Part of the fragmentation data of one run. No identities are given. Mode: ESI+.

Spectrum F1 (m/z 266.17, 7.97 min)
strong (>30%): 234.163 248.088
medium (5-30%): 216.080 220.117
weak (<5%): 206.142 222.126 230.113

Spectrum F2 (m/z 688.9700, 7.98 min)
strong (>30%): 670.169 671.074
medium (5-30%): 487.658 560.213 577.241 589.539 597.114 600.793 607.703 609.341 616.991 626.127 627.134 634.909 635.472 643.232 644.335 645.350 652.190 653.092 672.276 679.717

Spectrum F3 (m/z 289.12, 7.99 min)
strong (>30%): 271.106
medium (5-30%): 245.126 253.121
weak (<5%): 270.190

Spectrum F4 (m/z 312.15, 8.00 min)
strong (>30%): 266.049 294.135
medium (5-30%): 248.190 250.152 252.142 268.119 276.070 294.982
weak (<5%): 253.070 284.208

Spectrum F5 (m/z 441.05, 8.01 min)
strong (>30%): 422.197 423.105
medium (5-30%): 360.226 379.085 380.143 381.195 394.069 395.098 396.164 397.192 404.193 405.125 424.109
weak (<5%): 377.058 431.401

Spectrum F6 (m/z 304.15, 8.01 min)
strong (>30%): 258.083 286.139
medium (5-30%): 230.115 241.026 244.028 259.070 260.095 268.015 285.154 287.009
weak (<5%): 205.027 216.198 257.194 276.242

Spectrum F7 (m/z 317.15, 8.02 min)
strong (>30%): 299.090
medium (5-30%): 187.132 213.208 214.154 239.083 255.128 257.130 258.049 271.195 273.032 281.129 289.126 300.113

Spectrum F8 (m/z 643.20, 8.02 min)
strong (>30%): 625.138
medium (5-30%): 581.147 582.430 596.828 599.072 606.709 607.226 624.320 626.199 634.650
weak (<5%): 545.056 576.978 589.272 597.495 598.140 633.718

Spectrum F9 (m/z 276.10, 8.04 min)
strong (>30%): 258.111
medium (5-30%): 202.192 216.020 230.122 231.137 232.049 244.162 245.036 247.122 248.179 257.075 259.121 266.991
weak (<5%): 215.077 218.116 220.036 240.080

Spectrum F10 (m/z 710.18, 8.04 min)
strong (>30%): 674.176 691.300 692.188
medium (5-30%): 583.147 603.376 648.163 656.361 657.094 663.481 664.225 665.264 666.292 674.974 678.211 678.977 693.084
weak (<5%): 472.105 486.781 630.043 647.280 649.002 667.380

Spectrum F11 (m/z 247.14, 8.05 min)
strong (>30%): 229.028
medium (5-30%): 203.132 219.003 228.162 230.027
weak (<5%): 232.156 238.233

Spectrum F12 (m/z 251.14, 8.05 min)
strong (>30%): 104.925 121.941 233.030 234.087
medium (5-30%): 179.990 205.015 207.094 209.235 223.140 232.164
weak (<5%): 191.172 204.193

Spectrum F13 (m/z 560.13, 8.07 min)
strong (>30%): 541.201 542.157
medium (5-30%): 334.243 414.194 416.299 432.310 498.117 515.174 516.121 524.180 524.989 530.090 543.180 550.627
weak (<5%): 496.251 517.164 523.302 528.145

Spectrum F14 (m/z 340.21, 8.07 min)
strong (>30%): 322.078
medium (5-30%): 166.171 188.039 202.104 280.217 280.922 294.190 295.121 296.197 298.049 304.122 308.190 323.112
weak (<5%): 276.008 278.228 312.110

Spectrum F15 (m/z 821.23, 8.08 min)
strong (>30%): 803.077
medium (5-30%): 310.071 526.355 556.110 566.439 608.115 646.343 663.067 703.934 720.601 759.239 765.752 767.076 776.973 777.478 784.591 785.138 799.733 802.154 803.599 804.383 812.094

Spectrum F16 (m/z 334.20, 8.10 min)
strong (>30%): 316.139 334.201
medium (5-30%): 236.095 260.062 272.236 274.135 288.100 289.092 290.160 298.130 302.281 317.039
weak (<5%): 198.120 270.165 306.141

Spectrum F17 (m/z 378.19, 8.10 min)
strong (>30%): 359.209 360.125 361.098
medium (5-30%): 316.210 332.125 333.208 334.107 342.159
weak (<5%): 315.192 318.218 319.103 345.975

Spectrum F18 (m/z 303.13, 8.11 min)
strong (>30%): 284.208 285.068 286.086
medium (5-30%): 128.035 228.108 241.109 242.149 243.163 244.107 245.046 256.166 257.200 258.214 259.152 272.330 275.112 294.113
weak (<5%): 201.930 214.225 215.109 230.099 253.209

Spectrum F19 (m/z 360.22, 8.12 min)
strong (>30%): 342.115 343.144
medium (5-30%): 262.130 298.151 299.229 300.152 314.132 315.130 316.129 317.182 324.219 324.971 341.214 360.222

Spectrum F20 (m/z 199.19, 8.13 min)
strong (>30%): 157.943 181.033
medium (5-30%): 80.886 85.906 93.077 107.910 111.040 121.113 138.971 153.080 156.100 157.140 163.005 163.993 171.085 182.133
weak (<5%): 98.056 126.096 141.072 154.083

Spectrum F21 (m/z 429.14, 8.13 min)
strong (>30%): 410.231 411.109
medium (5-30%): 367.150 383.071 384.091 385.063 392.230 393.157 412.229
weak (<5%): 349.045 365.159 368.240 386.148 397.065 401.103 419.863

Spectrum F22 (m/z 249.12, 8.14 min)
strong (>30%): 231.019
medium (5-30%): 199.111 203.063 204.095 205.141 217.064 221.084 230.169 232.093
weak (<5%): 207.127

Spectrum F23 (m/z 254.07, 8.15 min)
strong (>30%): 148.034 162.059 236.069
medium (5-30%): 87.948 102.104 113.934 115.965 129.935 144.075 163.990 170.137 179.949 190.004 194.138 207.198 208.139 210.097 218.188 220.060 222.038 235.130 237.092

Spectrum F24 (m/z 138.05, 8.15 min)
strong (>30%): 95.932 110.015 119.975 121.079
medium (5-30%): 95.122 96.894 105.897 109.025 110.970

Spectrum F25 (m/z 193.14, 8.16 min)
strong (>30%): 116.953 175.022
medium (5-30%): 58.952 135.003 136.936 146.918 148.180 149.958 150.984 152.024 155.062 164.926 166.022 176.060 178.178
weak (<5%): 133.048

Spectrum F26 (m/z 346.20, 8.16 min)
strong (>30%): 328.136 329.044
medium (5-30%): 248.205 284.115 286.059 287.209 300.159 301.095 302.144 303.059 310.087 311.131 314.134 318.283 336.962
weak (<5%): 258.172 282.155 285.110

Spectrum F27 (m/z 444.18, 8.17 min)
strong (>30%): 399.141 426.158
medium (5-30%): 329.129 381.060 409.077 425.227 427.127
weak (<5%): 398.047 400.213 408.038

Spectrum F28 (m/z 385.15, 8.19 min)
strong (>30%): 367.147
medium (5-30%): 325.261 339.260 341.222 349.110 353.100 366.363 368.103
weak (<5%): 321.223 357.097

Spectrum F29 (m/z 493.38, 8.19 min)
strong (>30%): 475.141 476.288
medium (5-30%): 433.213 447.142 447.972 449.182 457.120 458.130
weak (<5%): 420.210 431.090 432.253 434.292 450.028 474.564 477.350 484.293

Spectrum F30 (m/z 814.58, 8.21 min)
strong (>30%): 770.216 796.265
medium (5-30%): 314.348 341.068 522.036 562.373 579.446 585.200 647.099 685.084 699.223 725.355 752.338 760.042 765.298 769.018 778.227 779.121 785.095 795.725 797.234 803.739

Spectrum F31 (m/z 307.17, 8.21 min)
strong (>30%): 289.125
medium (5-30%): 245.090 246.043 247.000 248.109 260.292 261.114 262.086 263.101 271.107 275.219 288.183 290.101
weak (<5%): 279.136

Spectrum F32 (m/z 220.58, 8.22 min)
strong (>30%): 202.058 203.104
medium (5-30%): 160.157 174.017 175.000 176.111 177.025 177.999 179.104 188.166 192.094 193.026 203.937 205.176
weak (<5%): 146.168 190.094

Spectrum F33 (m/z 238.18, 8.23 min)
strong (>30%): 178.148 220.057
medium (5-30%): 192.089

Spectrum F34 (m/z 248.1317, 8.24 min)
strong (>30%): 198.119 230.129
medium (5-30%): 202.152 204.239 231.042
weak (<5%): 188.060 206.104 220.230 229.186

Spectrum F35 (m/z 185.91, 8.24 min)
strong (>30%): 167.982
medium (5-30%): 87.945 125.933 138.128 140.043 142.036 144.088 153.936 158.055 166.987
weak (<5%): 113.927 169.073

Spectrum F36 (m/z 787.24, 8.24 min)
strong (>30%): 743.236 768.155 768.794 769.306
medium (5-30%): 448.138 466.554 485.211 509.981 547.117 591.754 616.455 625.254 641.278 686.442 721.004 725.354 730.309 746.690 751.091 752.380 765.754 770.234

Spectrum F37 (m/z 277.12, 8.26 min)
strong (>30%): 259.041 277.116
medium (5-30%): 161.107 187.004 231.128 233.123 235.248 249.090 258.189 260.066
weak (<5%): 216.150 217.180 231.986

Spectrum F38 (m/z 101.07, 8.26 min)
strong (>30%): 82.910
medium (5-30%): 56.959 74.081 83.872

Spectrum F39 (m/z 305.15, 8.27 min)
strong (>30%): 287.072
medium (5-30%): 216.104 243.100 244.140 245.082 246.235 258.182 259.079 260.109 261.248 262.056 273.042 286.099 288.066
weak (<5%): 217.146 242.151 263.302 269.099

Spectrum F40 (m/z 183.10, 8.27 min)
strong (>30%): 141.839 165.001
medium (5-30%): 123.056 137.009 141.000 155.061 166.053

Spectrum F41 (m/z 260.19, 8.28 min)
strong (>30%): 155.993 218.120
medium (5-30%): 242.127

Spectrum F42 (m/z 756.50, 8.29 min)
strong (>30%): 738.055 739.217
medium (5-30%): 526.203 617.681 676.215 694.796 704.310 710.069 711.376 712.154 720.220 721.114 724.568 729.825 746.735 747.294
weak (<5%): 453.218 637.072 659.289 690.649 702.695 708.801

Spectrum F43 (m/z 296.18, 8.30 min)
strong (>30%): 236.102 278.089
medium (5-30%): 250.116 252.168 260.064 277.079 279.028 296.183
weak (<5%): 164.180 232.223

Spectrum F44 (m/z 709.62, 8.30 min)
strong (>30%): 665.241 691.209 692.230
medium (5-30%): 504.258 581.831 619.183 627.395 629.321 647.232 655.368 656.275 663.263 664.207 666.353 673.058 674.044 678.388 686.699 687.707 690.637 693.302 700.321

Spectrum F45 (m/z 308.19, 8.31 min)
strong (>30%): 272.152 290.128
medium (5-30%): 175.080 192.068 193.006 246.145 248.143 254.142 262.165 263.226 264.158 289.189 291.096
weak (<5%): 261.212 276.132

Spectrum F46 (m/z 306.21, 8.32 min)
strong (>30%): 262.186 288.143 289.134
medium (5-30%): 220.095 244.151 245.152 246.069 247.179 260.157 261.103 263.134 270.180 271.045 274.173 287.202
weak (<5%): 230.083 232.134

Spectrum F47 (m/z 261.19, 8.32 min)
strong (>30%): 156.020 157.065 218.072 219.088 246.113
medium (5-30%): 217.136 243.075
weak (<5%): 244.004

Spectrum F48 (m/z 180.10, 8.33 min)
strong (>30%): 161.930
medium (5-30%): 121.059 138.003 151.948

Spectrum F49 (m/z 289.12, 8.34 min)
strong (>30%): 271.042
medium (5-30%): 243.107 253.087 270.193 272.061

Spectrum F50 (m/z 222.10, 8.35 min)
strong (>30%): 147.961 203.068 204.027
medium (5-30%): 87.891 116.037 129.979 176.054 177.044 178.018 179.970 205.112 207.190
weak (<5%): 121.028 174.990

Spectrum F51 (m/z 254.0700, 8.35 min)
strong (>30%): 148.022 162.088
medium (5-30%): 87.915 113.989 116.076 130.007 143.960 149.009 163.013 164.008 170.014 179.935 220.071 236.095 237.044

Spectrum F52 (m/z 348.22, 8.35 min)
strong (>30%): 330.119 331.129
medium (5-30%): 286.170 287.121 288.034 302.162 303.164 304.169 305.168 312.141 312.988 316.037 320.077 329.077
weak (<5%): 260.229 262.083 289.170 339.759

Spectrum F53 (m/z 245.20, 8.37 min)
strong (>30%): 113.893 186.024 227.066 228.114
medium (5-30%): 168.192 199.037 210.161
weak (<5%): 201.072

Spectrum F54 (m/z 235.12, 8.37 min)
strong (>30%): 217.025
medium (5-30%): 175.152 179.003 189.084 191.082 206.956 218.112
weak (<5%): 193.163

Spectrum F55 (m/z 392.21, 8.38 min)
strong (>30%): 346.202 348.119 374.143
medium (5-30%): 330.227 332.105 347.211 356.172 360.158 375.122
weak (<5%): 328.172 334.290

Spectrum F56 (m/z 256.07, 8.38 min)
strong (>30%): 147.933 149.915 237.193 238.109
medium (5-30%): 88.013 114.077 129.931 131.928 144.039 149.020 161.953 163.038 164.051 170.045 180.053 182.101 196.017 210.090 212.094 214.981 220.103 238.995

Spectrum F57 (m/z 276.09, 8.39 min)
strong (>30%): 258.129
medium (5-30%): 172.139 190.168 205.153 216.034 217.085 218.055 229.017 230.075 232.093 234.161 248.178 257.141 259.011 260.990
weak (<5%): 143.189 188.184 202.008 231.196 244.238 245.009 246.009

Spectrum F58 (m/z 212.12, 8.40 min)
strong (>30%): 93.908 118.960 194.133 195.049
medium (5-30%): 152.076 170.132

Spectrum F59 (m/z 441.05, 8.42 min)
strong (>30%): 422.148 423.141
medium (5-30%): 378.125 378.987 380.170 381.091 387.053 394.122 395.098 396.234 397.132 404.112 405.015 409.098 424.064
weak (<5%): 368.145 377.063 431.312

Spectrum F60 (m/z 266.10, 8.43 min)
strong (>30%): 248.089
medium (5-30%): 219.989 222.178 238.058
weak (<5%): 233.992 249.012

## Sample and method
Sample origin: Spheciospongia vesparium
MS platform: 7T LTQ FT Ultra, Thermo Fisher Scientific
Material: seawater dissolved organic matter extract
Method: reverse phase LC, positive ESI, FT-ICR
Treatment: exhalent seawater
Setting: near-shore hard bottom reef
Dataset: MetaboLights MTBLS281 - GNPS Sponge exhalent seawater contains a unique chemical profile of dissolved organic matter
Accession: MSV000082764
